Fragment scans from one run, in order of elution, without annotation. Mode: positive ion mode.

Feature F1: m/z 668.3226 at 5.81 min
580.305 100
668.320 68
503.243 50
581.306 49
311.286 27
566.287 22
665.444 22
635.287 21
640.323 20
579.293 19
479.242 17
649.300 14
607.291 13
283.253 12

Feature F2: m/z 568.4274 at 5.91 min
145.078 100
119.059 93
175.128 84
159.095 79
133.077 72
171.097 71
157.079 70
173.112 61
197.114 57
135.093 53
209.115 48
476.362 47
183.098 47
107.058 46

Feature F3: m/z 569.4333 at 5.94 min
145.078 100
119.060 80
157.080 77
159.095 76
133.077 70
175.129 67
173.112 58
209.116 57
171.096 53
197.114 50
476.363 46
135.092 46
147.094 43
183.097 42

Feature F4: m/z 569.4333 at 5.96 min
145.078 100
157.079 91
119.059 86
159.095 85
133.077 81
171.096 73
173.113 72
175.128 72
209.115 65
476.361 63
197.114 59
185.114 57
183.098 56
135.093 52

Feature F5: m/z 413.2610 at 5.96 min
413.261 100
301.131 49
188.997 24
105.042 16
144.058 9
123.017 9
159.097 7
119.058 6
95.057 6
135.094 6
109.073 6
133.077 6
209.060 6
134.083 5

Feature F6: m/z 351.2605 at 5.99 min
119.060 100
161.075 96
105.042 92
145.078 84
133.077 71
157.080 68
107.058 63
159.095 62
171.096 58
121.074 53
93.040 52
131.061 49
147.094 46
143.063 45

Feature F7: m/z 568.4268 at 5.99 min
237.064 100
299.050 70
355.062 53
145.078 42
119.059 40
159.095 37
133.077 36
223.048 36
157.079 32
197.114 31
175.128 30
281.040 28
476.360 27
171.096 26

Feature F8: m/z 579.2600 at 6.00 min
579.261 100
503.243 96
535.270 55
549.285 40
504.245 34
133.041 23
577.280 22
536.271 18
577.402 16
576.142 14
550.289 13
203.126 13
551.269 12
157.079 12

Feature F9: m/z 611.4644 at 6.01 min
611.465 100
609.310 2
609.416 2
608.299 1
157.078 1
577.276 1
549.285 1
578.285 1
608.480 1
608.402 1
357.198 1

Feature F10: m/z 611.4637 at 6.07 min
611.463 100
609.308 85
577.282 50
549.285 31
578.284 19
609.421 13
550.288 12
608.290 9
579.289 8
581.306 8
357.197 6
359.213 6
333.196 6
503.243 6

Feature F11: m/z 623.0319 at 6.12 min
623.032 100
540.004 93
477.986 37
558.016 31
621.307 31
393.965 21
475.991 20
455.984 18
561.287 14
413.972 13
415.968 12
331.945 11
541.008 10
351.952 9

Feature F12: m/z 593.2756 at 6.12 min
593.275 100
503.241 95
549.284 42
504.245 33
550.289 17
565.279 7
505.245 7
591.420 6
521.290 5

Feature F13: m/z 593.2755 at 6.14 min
593.275 100
503.242 96
549.285 40
504.245 35
550.287 17
505.244 7
565.282 7
521.287 4

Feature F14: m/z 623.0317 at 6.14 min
623.032 100
540.004 85
477.986 33
558.015 28
475.991 19
393.964 17
455.984 17
621.307 15
413.971 12
415.966 10
331.944 10
541.008 9
351.952 8
561.287 7

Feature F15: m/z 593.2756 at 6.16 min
593.275 100
503.242 100
549.284 40
504.245 37
550.288 16
565.279 7
505.244 6
521.287 5
561.285 4

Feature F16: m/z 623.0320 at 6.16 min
623.032 100
540.004 83
477.986 35
558.016 28
475.990 20
393.964 18
455.983 15
621.307 13
413.972 13
415.966 12
541.006 10
331.945 10
351.951 8
289.932 5

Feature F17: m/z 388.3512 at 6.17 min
105.042 100
388.350 39
122.070 24
106.045 10
284.284 6

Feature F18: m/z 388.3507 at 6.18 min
105.042 100
388.350 41
122.071 23
106.045 11
284.284 5
103.026 4

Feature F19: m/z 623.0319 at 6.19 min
623.032 100
540.004 84
477.986 29
558.015 24
475.990 18
393.964 15
455.985 14
415.967 11
621.307 10
541.007 10
413.971 9
331.944 9
351.951 6
289.932 5

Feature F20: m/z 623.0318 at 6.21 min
623.031 100
540.004 79
477.985 27
558.015 25
393.964 16
475.990 16
455.983 15
415.966 10
541.006 10
413.972 9
331.945 9
621.306 8
351.951 6
457.979 5

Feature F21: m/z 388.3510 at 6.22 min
105.042 100
388.351 46
122.070 24
106.045 7
284.282 7

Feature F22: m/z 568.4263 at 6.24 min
565.307 100
145.078 26
566.311 25
119.060 23
175.129 20
133.077 18
157.079 18
159.095 17
173.112 17
209.116 15
476.361 15
197.114 14
133.041 14
171.097 13

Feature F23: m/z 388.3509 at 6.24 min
105.042 100
388.351 39
122.071 22
106.045 10
284.283 5

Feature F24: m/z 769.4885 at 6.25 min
769.489 100
491.258 22
313.265 12
519.292 11
492.263 5
553.311 3
520.296 3
314.267 3
307.216 2
766.561 2
355.276 2
493.267 2
767.503 2
212.125 2

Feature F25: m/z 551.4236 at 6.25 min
549.280 100
145.079 71
121.076 56
133.077 48
119.060 47
159.095 44
157.080 40
105.041 37
109.073 35
173.116 35
171.096 33
549.388 32
147.094 32
175.129 32

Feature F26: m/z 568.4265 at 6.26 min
133.041 100
119.059 78
159.095 78
145.079 78
133.077 74
157.079 69
565.306 64
175.128 59
171.096 53
203.126 52
173.112 51
197.115 50
185.114 49
476.362 48

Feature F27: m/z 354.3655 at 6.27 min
354.365 100
284.284 50
285.286 9
88.045 2
158.132 2

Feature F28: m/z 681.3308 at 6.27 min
593.275 100
681.328 70
594.277 44
649.301 35
549.283 30
678.375 28
608.301 19
550.288 17
650.310 16
679.374 15
465.225 14
679.459 12
480.248 12
503.240 11

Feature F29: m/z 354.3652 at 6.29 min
354.365 100
284.283 52
285.287 11
88.045 3
102.062 3

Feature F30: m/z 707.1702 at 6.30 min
707.170 100
357.060 16
355.061 15
223.047 12
356.064 11
299.051 10
361.018 8
301.050 8
354.366 8
285.000 8
431.082 7
359.022 7
358.061 6
705.490 6

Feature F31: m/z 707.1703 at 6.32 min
707.169 100
357.060 17
355.062 14
356.061 11
354.366 10
361.016 7
299.051 6
223.048 6
301.051 5
431.085 5
284.997 5
359.024 5
286.996 4
358.063 4

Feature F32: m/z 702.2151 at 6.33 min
355.061 100
299.051 50
359.020 48
356.062 39
223.047 38
284.998 32
429.085 24
225.028 22
371.096 20
357.061 15
430.086 14
360.018 13
281.041 13
300.051 13

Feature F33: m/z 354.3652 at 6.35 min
354.365 100
284.284 50
285.287 9
88.045 3
102.063 2

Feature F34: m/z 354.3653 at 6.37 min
354.365 100
284.283 55
285.287 10
88.045 3
102.063 3

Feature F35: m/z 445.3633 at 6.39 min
139.052 100
137.037 57
151.053 31
165.069 25
417.369 24
161.075 23
109.038 23
107.057 17
105.041 17
445.358 16
399.355 15
135.094 15
364.316 15
149.109 14

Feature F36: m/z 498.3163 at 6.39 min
498.317 100
123.018 23
220.082 14
141.032 8
109.074 7
163.052 6
195.076 5
221.089 5
163.124 5
137.111 4
495.464 4
95.020 4
105.041 4
251.074 4

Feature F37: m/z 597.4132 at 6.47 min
597.412 100
279.182 58
341.200 44
343.216 15
280.182 10
594.280 10
165.106 8
133.077 7
310.265 7
342.201 7
145.078 6
109.073 6
159.095 6
595.279 6

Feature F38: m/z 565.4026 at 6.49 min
563.300 100
133.040 72
203.126 42
285.231 14
157.080 13
159.095 12
119.059 11
185.113 11
563.422 10
145.077 10
133.077 9
173.113 9
335.249 9
171.096 9

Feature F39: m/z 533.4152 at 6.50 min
533.418 100
530.491 50
507.276 35
279.182 32
531.491 24
531.396 24
508.278 17
280.183 14
531.433 14
447.214 12
119.060 12
435.249 12
531.355 11
149.110 10

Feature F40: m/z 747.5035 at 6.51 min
747.504 100
469.275 18
519.292 7
470.279 5
744.741 5
745.739 4
285.232 3
520.295 3
313.260 2
211.188 1
337.264 1
745.491 1
335.250 1
471.277 1

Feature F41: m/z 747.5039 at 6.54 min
747.504 100
469.273 18
519.290 8
470.276 5
744.743 3
285.231 2
520.292 2
745.745 2
335.249 1
447.289 1
471.281 1
211.189 1
286.235 1
313.264 1

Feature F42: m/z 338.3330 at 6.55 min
256.250 100
97.072 85
95.056 63
167.973 62
338.333 54
109.073 50
135.093 46
114.064 37
83.053 36
86.030 36
121.073 33
111.054 29
149.110 29
125.070 29

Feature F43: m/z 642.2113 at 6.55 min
355.062 100
237.065 74
299.051 53
640.447 44
356.061 33
284.997 30
359.019 23
223.047 21
281.039 18
357.058 18
238.065 17
371.091 13
225.028 13
300.052 12

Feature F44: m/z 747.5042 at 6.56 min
747.504 100
469.274 19
519.291 8
470.277 5
285.231 3
520.295 2
744.740 2
211.189 2
745.742 1
286.234 1
471.279 1
243.071 1
335.248 1

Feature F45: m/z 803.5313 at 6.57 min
803.531 100
497.306 29
498.309 10
747.502 7
313.264 3
801.512 3
547.288 3
314.267 2
748.508 2
499.312 2
515.259 1
239.222 1

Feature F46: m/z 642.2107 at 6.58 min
355.062 100
237.065 73
299.051 40
356.062 34
284.998 34
357.060 25
640.447 24
359.019 23
223.048 22
238.065 17
225.027 15
371.093 14
300.051 13
281.039 11

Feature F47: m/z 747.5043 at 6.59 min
747.504 100
469.274 21
519.291 8
470.277 5
285.230 3
520.294 2
744.739 2
211.189 1
745.745 1
335.250 1
471.281 1
286.235 1

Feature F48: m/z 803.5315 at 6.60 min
803.530 100
497.306 27
498.308 7
313.264 3
747.503 3
314.266 2
547.289 2
499.314 2
515.258 1
748.508 1
239.221 1

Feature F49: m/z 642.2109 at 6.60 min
355.062 100
237.064 80
299.052 43
284.998 38
356.062 34
640.448 25
359.020 25
223.048 22
238.065 20
357.060 17
281.040 14
371.094 13
300.051 13
225.028 11

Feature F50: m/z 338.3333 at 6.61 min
167.973 100
256.251 21
169.969 13
338.332 11
135.093 9
107.058 9
168.973 8
83.055 8
109.073 8
153.106 7
100.046 7
336.173 7
121.076 6
149.109 6

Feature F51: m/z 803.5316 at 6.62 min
803.531 100
497.306 29
498.310 8
313.265 3
547.288 3
314.267 2
499.312 2
515.258 1

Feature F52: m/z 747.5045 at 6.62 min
747.504 100
469.273 18
519.290 8
470.278 5
744.740 3
285.229 2
745.748 2
313.265 2
520.295 2
211.190 1
335.250 1
286.237 1
447.286 1
471.280 1

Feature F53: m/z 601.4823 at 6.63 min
599.428 100
145.078 62
279.181 51
343.216 45
131.061 40
133.077 33
159.095 27
173.112 24
93.040 22
117.043 22
215.164 21
91.024 21
105.042 21
119.059 19

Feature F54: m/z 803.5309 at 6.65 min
803.531 100
497.306 31
498.309 9
313.264 4
547.287 3
314.267 2
499.310 2
515.261 1
747.502 1

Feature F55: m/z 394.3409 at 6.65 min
394.341 100
134.072 11
323.250 3
322.244 2
135.076 1
324.255 1

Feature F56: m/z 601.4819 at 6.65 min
599.427 100
343.215 46
279.181 46
145.078 31
131.061 21
159.096 19
133.077 18
173.112 15
91.024 13
93.040 12
147.094 12
355.276 12
105.041 11
117.043 11

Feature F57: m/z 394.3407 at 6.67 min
394.341 100
134.072 15
323.251 4
322.243 3
135.075 2
324.254 1

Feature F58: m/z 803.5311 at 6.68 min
803.531 100
497.306 26
498.310 8
313.264 3
547.287 2
314.266 2
499.311 1
800.539 1
515.260 1

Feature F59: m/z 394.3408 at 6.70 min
394.341 100
134.072 15
323.251 3
322.244 2
135.076 1
324.254 1

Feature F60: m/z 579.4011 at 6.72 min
279.181 100
275.188 17
280.184 15
133.077 12
109.074 9
577.403 9
323.189 9
119.059 9
145.078 8
579.410 7
171.097 7
147.095 6
303.220 6
159.096 6

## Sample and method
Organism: Lyngbya sp.
Acquired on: impact HD
Latitude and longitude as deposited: 5.89 N, 162.10 W
Setting: Palmyra Atoll
Material: cyanobacterial biomass
Extract: dichloromethane-methanol (2:1)
Dataset: Moorena bouillonii extracts
